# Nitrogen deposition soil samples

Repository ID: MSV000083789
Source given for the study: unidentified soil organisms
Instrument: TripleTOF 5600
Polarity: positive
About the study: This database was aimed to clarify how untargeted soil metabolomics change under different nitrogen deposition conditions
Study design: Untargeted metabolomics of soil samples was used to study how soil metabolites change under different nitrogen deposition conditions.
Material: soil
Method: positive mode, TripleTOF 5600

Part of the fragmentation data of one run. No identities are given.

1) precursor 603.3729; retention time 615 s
95.0857:6 116.9708:6 177.1289:4 195.0348:100 207.1048:3 568.5079:43 573.4784:10

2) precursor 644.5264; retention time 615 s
165.0902:47 179.1124:3 181.1246:14 203.1158:3 217.1236:6 345.2184:3 385.2333:5 411.3669:11 427.3538:23 429.3753:17 591.4818:10 608.5835:5 609.4813:100

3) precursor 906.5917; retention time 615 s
125.0967:2 149.0607:2 195.1380:4 399.2481:3 401.2695:2 431.2775:4 481.3185:6 499.3433:3 605.4227:5 623.4269:36 655.4636:3 665.4141:3 673.4648:11 673.4986:3 705.5037:2 771.4905:4 789.4913:56 821.5161:7 821.5532:2 839.5314:16 871.5511:6 906.5937:100

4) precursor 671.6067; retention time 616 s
80.0493:3 105.0729:7 367.2870:2 370.3100:3 372.3235:32 384.3283:28 386.3437:3 387.3533:6 389.3348:4 389.3530:15 401.3471:8 581.5332:9 599.5547:3 617.5435:5 635.5779:12 635.6165:2 636.5504:7 653.5353:2 653.5887:100 653.6505:2 654.5958:7 671.6012:15

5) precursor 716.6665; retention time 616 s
122.0944:7 355.2963:13 358.3087:30 384.3279:56 389.3528:8 401.3558:69 639.5703:100 639.6071:17 653.5920:100 657.5739:7 657.6290:9 663.5604:13 667.6019:23 671.5785:9 671.6027:16 671.6297:9 680.6276:9 681.5873:35 685.6096:12 698.6113:18 699.5948:21 716.6744:25

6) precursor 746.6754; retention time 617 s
355.2979:4 384.3243:42 401.3549:33 665.5949:100 665.6482:5 683.6041:26 687.6346:2 693.6006:3 693.6259:3 701.6196:61 729.6571:2 746.6656:4

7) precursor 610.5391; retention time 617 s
165.0919:15 166.0928:23 221.0894:15 223.1988:15 281.0592:35 335.2462:28 353.2594:22 355.0708:100 557.5080:24 574.5277:12 574.5548:31 575.4464:47 575.4632:37 592.5080:32 592.5193:13 592.5355:50 592.5630:13 592.5905:13 593.4321:32 593.4636:91 593.5065:16 610.5393:32

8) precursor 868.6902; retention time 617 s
109.1006:20 149.1317:8 151.1445:8 231.1230:29 303.1742:22 353.2891:36 591.5251:62 723.5847:51 833.6409:100 833.6702:55 833.7069:18 868.6982:56

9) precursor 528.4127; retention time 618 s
57.0714:10 107.0486:9 117.0859:5 133.0815:5 181.0904:12 229.2083:13 511.3696:30 511.3918:79 528.4169:100

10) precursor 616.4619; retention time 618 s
81.0732:5 83.0850:9 393.3336:27 393.3494:41 395.3727:100 411.3428:42 411.3645:7 413.3737:7 580.5204:8 599.4422:59

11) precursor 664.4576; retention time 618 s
100.1157:3 190.1067:2 364.3663:19 369.3935:3 381.3889:28 382.3771:17 382.4027:19 535.4706:6 560.4985:6 629.5317:6 646.6254:100

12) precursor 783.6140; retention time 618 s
102.1282:52 184.0740:79 384.3283:100 386.3420:93 401.3538:29 666.5986:28 684.5918:57
